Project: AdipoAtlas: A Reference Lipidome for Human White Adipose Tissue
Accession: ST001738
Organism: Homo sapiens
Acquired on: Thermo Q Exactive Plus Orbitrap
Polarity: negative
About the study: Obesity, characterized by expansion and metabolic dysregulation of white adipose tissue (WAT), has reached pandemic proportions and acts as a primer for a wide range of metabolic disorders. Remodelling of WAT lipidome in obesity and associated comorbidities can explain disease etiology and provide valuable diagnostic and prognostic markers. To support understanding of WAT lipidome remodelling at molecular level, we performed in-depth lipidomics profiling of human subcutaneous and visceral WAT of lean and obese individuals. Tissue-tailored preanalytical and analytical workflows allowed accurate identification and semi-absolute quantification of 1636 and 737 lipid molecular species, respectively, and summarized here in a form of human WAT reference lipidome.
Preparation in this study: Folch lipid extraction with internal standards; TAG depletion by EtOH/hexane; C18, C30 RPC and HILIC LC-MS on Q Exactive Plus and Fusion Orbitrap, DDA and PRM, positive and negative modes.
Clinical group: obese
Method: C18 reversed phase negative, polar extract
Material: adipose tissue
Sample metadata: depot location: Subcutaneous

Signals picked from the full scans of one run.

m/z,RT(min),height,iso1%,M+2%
896.645,20.43,4.9e4,56,-
822.635,20.43,4.3e4,-,-
1171.596,20.44,3.9e4,-,-
1103.609,20.45,7.7e4,54,-
889.618,20.45,4.6e4,-,-
1029.605,20.45,4.0e4,54,-
704.620,20.46,1.5e5,51,14
160.976,20.48,1.6e5,-,-
239.060,20.48,4.7e4,-,-
1092.769,20.53,5.8e4,-,-
160.976,20.54,1.8e5,-,-
1093.772,20.56,4.8e4,-,-
256.955,20.58,7.7e4,-,-
160.976,20.61,1.7e5,-,-
642.560,20.61,5.2e4,46,39
676.625,20.62,9.5e5,49,-
652.589,20.62,2.5e5,44,-
744.555,20.62,6.9e4,37,-
860.694,20.62,4.8e4,37,-
668.593,20.62,4.4e4,47,-
962.722,20.62,3.9e4,55,-
666.596,20.65,1.3e5,-,-
693.614,20.65,3.8e4,-,-
678.604,20.66,1.1e6,48,11
668.576,20.66,2.5e5,-,-
160.976,20.66,1.6e5,-,-
671.576,20.66,4.0e4,-,-
310.931,20.70,5.2e5,-,-
669.579,20.70,1.3e5,15,-
695.594,20.70,1.1e5,-,-
670.571,20.70,8.7e4,-,-
711.558,20.75,4.6e4,-,-
667.599,20.76,7.4e4,-,-
191.946,20.78,5.8e4,-,-
624.594,20.78,4.1e4,-,-
650.609,20.79,9.8e5,42,10
640.580,20.79,1.9e5,51,7
642.577,20.84,5.8e4,-,-
160.976,20.85,1.8e5,-,-
1180.793,20.86,4.0e4,-,-
833.675,20.87,7.5e4,-,-
843.676,20.87,5.4e4,-,-
710.614,20.88,9.6e4,28,-
760.607,20.88,6.9e4,-,-
695.630,20.88,4.8e4,-,-
718.616,20.92,6.3e4,49,-
682.591,20.93,6.0e5,-,-
846.679,20.93,4.8e5,-,-
913.663,20.93,2.4e5,-,-
709.610,20.93,2.3e5,-,-
684.586,20.93,1.8e5,49,-
981.650,20.93,1.1e5,59,-
842.672,20.93,9.5e4,-,-
1049.637,20.93,7.7e4,-,-
718.635,20.93,5.8e4,-,-
1117.624,20.93,4.7e4,-,-
806.597,20.94,5.8e4,-,-
915.669,20.94,4.4e4,-,-
176.952,20.97,4.2e4,-,-
845.675,21.00,9.5e5,-,-
1106.785,21.00,1.3e5,55,24
847.682,21.00,1.3e5,20,-
914.666,21.00,1.2e5,-,-
1050.641,21.01,4.6e4,-,-
508.876,21.06,9.1e4,-,-
1047.759,21.08,3.8e4,-,-
668.611,21.09,1.7e5,-,-
656.575,21.11,4.0e5,39,29
1018.741,21.11,5.3e4,84,-
728.560,21.11,5.1e4,-,-
807.600,21.11,3.7e4,-,-
134.866,21.12,5.7e5,-,-
683.594,21.12,4.0e5,21,-
707.639,21.12,5.3e4,-,-
734.592,21.12,3.8e4,59,-
136.862,21.13,2.6e5,-,-
356.924,21.14,3.9e4,-,-
760.607,21.16,8.6e4,35,-
146.961,21.16,2.4e5,-,-
684.586,21.17,1.8e5,55,15
706.635,21.17,1.1e5,-,-
646.612,21.17,5.0e4,48,-
302.899,21.17,3.9e4,-,-
682.591,21.18,6.5e5,-,-
806.597,21.18,7.2e4,-,-
718.616,21.18,6.7e4,44,-
452.862,21.18,3.8e4,-,-
709.610,21.19,2.5e5,45,15
520.849,21.19,4.3e4,-,-
112.987,21.20,5.4e4,-,-
462.880,21.20,4.8e4,-,-
440.889,21.22,9.0e4,-,-
310.931,21.23,6.1e5,-,-
492.899,21.23,5.0e4,-,-
424.911,21.23,5.1e4,-,-
160.976,21.24,1.9e5,-,-
138.860,21.24,1.7e5,-,-
230.766,21.25,4.4e4,-,-
232.764,21.26,4.8e4,-,-
384.875,21.26,4.0e4,-,-
234.761,21.26,4.0e4,-,-
885.706,21.27,4.8e4,-,-
644.851,21.28,5.9e4,-,-
654.596,21.28,4.8e4,52,-
664.625,21.31,2.3e5,48,-
576.864,21.32,8.2e4,-,-
530.867,21.34,5.9e4,-,-
846.659,21.34,4.3e4,-,-
160.976,21.35,1.8e5,-,-
856.688,21.36,1.8e5,45,13
157.872,21.40,4.5e4,-,-
862.700,21.44,4.5e4,-,-
997.672,21.45,4.3e4,-,-
668.620,21.48,5.2e4,-,-
927.678,21.49,3.8e5,57,17
995.665,21.49,2.1e5,56,-
1063.653,21.49,1.2e5,53,19
1131.640,21.49,8.6e4,45,18
1120.800,21.49,5.0e4,-,-
849.662,21.49,4.5e4,62,-
917.650,21.49,3.8e4,-,-
1061.775,21.50,5.2e4,-,-
1199.627,21.50,4.0e4,70,-
160.976,21.54,1.8e5,-,-
970.756,21.54,1.0e5,-,-
1062.778,21.57,3.8e4,-,-
670.591,21.58,1.8e5,-,-
971.759,21.59,5.4e4,46,-
672.587,21.59,5.4e4,44,-
680.620,21.60,6.6e5,47,10
134.866,21.61,5.2e5,-,-
697.610,21.61,6.2e4,-,-
671.594,21.62,7.2e4,-,-
706.635,21.65,9.9e4,49,18
695.630,21.73,3.8e4,-,-
678.640,21.74,4.4e5,52,11
668.612,21.74,8.4e4,48,-
588.837,21.74,3.8e4,-,-
127.040,21.74,3.9e4,-,-
112.987,21.75,5.2e4,-,-
380.863,21.78,4.0e4,-,-
1134.816,21.80,4.7e4,75,-
136.863,21.81,8.5e5,-,-
112.988,21.89,5.9e4,-,-
873.707,21.90,5.0e4,59,-
265.875,21.91,6.9e4,-,-
1075.790,21.95,7.5e4,-,-
984.772,21.99,1.4e5,-,-
762.623,22.00,4.1e4,-,-
712.839,22.00,3.9e4,-,-
310.931,22.01,6.4e5,-,-
263.877,22.01,1.3e5,-,-
598.855,22.01,5.4e4,-,-
720.632,22.01,3.7e4,-,-
694.635,22.02,1.2e6,45,12
684.607,22.02,3.5e5,43,32
711.626,22.02,1.5e5,44,-
985.775,22.02,8.4e4,33,-
1076.794,22.02,5.2e4,-,-
368.889,22.11,1.6e5,-,-
160.935,22.12,5.7e4,-,-
216.937,22.13,6.4e4,-,-
370.886,22.15,5.7e4,-,-
514.893,22.16,5.5e5,-,-
136.872,22.16,3.9e4,-,-
447.909,22.17,5.3e4,-,-
230.766,22.18,4.2e4,-,-
560.886,22.18,4.4e4,-,-
504.864,22.22,1.3e5,-,-
300.902,22.23,9.9e4,-,-
294.953,22.25,4.0e5,-,-
582.881,22.25,3.9e5,-,-
526.866,22.26,8.3e4,-,-
181.976,22.32,3.8e4,-,-
998.787,22.35,2.2e5,67,21
854.830,22.35,6.2e4,-,-
506.861,22.35,4.8e4,-,-
988.757,22.35,4.7e4,59,-
727.648,22.36,4.0e4,-,-
574.848,22.36,3.9e4,-,-
1089.806,22.37,4.2e4,-,-
698.622,22.40,7.7e5,50,32
718.855,22.40,1.5e5,-,-
786.843,22.40,1.0e5,-,-
822.628,22.40,1.0e5,54,-
734.647,22.40,6.4e4,61,-
725.641,22.41,3.4e5,50,-
650.868,22.41,2.4e5,-,-
776.638,22.41,8.3e4,55,-
776.814,22.41,4.9e4,-,-
312.875,22.42,4.1e4,-,-
922.818,22.44,3.7e4,-,-
708.826,22.50,5.5e4,-,-
112.988,22.50,5.1e4,-,-
181.976,22.50,3.8e4,-,-
216.937,22.51,5.5e4,-,-
666.842,22.51,4.9e4,-,-
438.874,22.53,4.3e4,-,-
436.877,22.54,1.2e5,-,-
112.983,22.56,5.3e4,-,-
